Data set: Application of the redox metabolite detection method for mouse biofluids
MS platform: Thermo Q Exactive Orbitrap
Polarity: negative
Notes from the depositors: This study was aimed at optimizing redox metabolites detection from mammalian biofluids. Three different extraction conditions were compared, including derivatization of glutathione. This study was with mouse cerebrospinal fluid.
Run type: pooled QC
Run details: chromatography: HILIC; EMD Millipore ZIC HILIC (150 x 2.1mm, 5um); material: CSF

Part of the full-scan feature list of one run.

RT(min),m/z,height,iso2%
20.53,464.764,4.3e4,-
20.56,143.108,4.5e5,-
20.56,72.970,1.8e5,-
20.56,260.880,1.8e5,-
20.56,398.792,4.3e4,-
20.56,154.916,3.9e4,-
20.61,306.985,7.1e4,-
20.61,115.004,5.3e4,-
20.61,257.981,5.0e4,-
20.61,118.958,4.9e4,-
20.61,432.921,3.8e4,-
20.61,262.878,3.5e4,-
20.63,135.030,2.3e5,-
20.63,276.854,9.6e4,-
20.63,358.800,3.7e4,-
20.66,220.887,3.1e5,-
20.66,236.861,9.4e4,-
20.66,396.961,6.6e4,-
20.68,222.885,4.8e4,-
20.68,95.986,4.6e4,-
20.73,135.971,2.2e5,-
20.73,90.971,1.4e5,-
20.76,89.024,2.5e5,-
20.78,94.993,3.6e5,-
20.81,110.025,1.6e5,-
20.95,332.062,3.7e4,-
20.95,364.991,3.7e4,-
20.96,257.981,3.5e4,-
